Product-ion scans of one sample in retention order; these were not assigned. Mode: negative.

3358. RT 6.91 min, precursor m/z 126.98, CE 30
strong (>30%): 82.989
medium (5-30%): 98.984 126.980
weak (<5%): 83.049 85.029 85.076 114.952

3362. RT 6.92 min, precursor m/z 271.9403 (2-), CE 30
strong (>30%): 78.959 111.020
medium (5-30%): 204.902 256.872 300.816 330.273 342.828 352.894 432.860 464.923
weak (<5%): 84.004 99.855 145.879 180.318

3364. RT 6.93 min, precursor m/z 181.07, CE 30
strong (>30%): 112.985 136.984
medium (5-30%): 68.995 86.986 92.919 92.993 136.910 181.072
weak (<5%): 71.013 101.024 113.989

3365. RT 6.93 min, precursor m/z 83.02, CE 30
strong (>30%): 61.600 79.511

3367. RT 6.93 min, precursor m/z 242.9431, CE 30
strong (>30%): 146.961 174.956
weak (<5%): 118.966 175.959

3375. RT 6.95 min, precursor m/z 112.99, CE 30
strong (>30%): 68.995
medium (5-30%): 84.990

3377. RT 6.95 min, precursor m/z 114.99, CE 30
strong (>30%): 68.995
medium (5-30%): 69.999 74.024

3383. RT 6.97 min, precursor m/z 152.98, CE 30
strong (>30%): 108.989
medium (5-30%): 64.998 152.978

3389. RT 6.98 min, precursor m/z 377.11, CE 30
strong (>30%): 168.043 169.051 172.938
medium (5-30%): 104.954 153.019 167.035 178.899 240.928
weak (<5%): 59.021 62.019

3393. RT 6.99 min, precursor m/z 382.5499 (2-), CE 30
strong (>30%): 78.958 134.047
medium (5-30%): 158.925 272.956 339.077 346.055 357.089 419.044
weak (<5%): 58.916 96.969 112.985 115.180 174.981 175.959 178.949 200.858 211.001 223.060 241.655 340.080 408.011 664.737

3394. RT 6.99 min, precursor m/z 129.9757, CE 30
strong (>30%): 61.988
medium (5-30%): 84.985 87.045 102.988
weak (<5%): 51.078 57.977 59.013 85.023 103.004 116.948

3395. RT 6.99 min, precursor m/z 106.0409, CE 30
strong (>30%): 65.014 106.041
medium (5-30%): 61.238 61.552 73.428 77.725

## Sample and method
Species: Zea mays
MS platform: Thermo Q Exactive Orbitrap
Treatment: control temperature (normal day / normal night)
Method: negative mode
Time: 16 days after pollination
Material: Maize kernel
Sample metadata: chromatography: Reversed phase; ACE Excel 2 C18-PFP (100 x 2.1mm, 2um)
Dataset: 2014 Biotron Experiment Metabolites
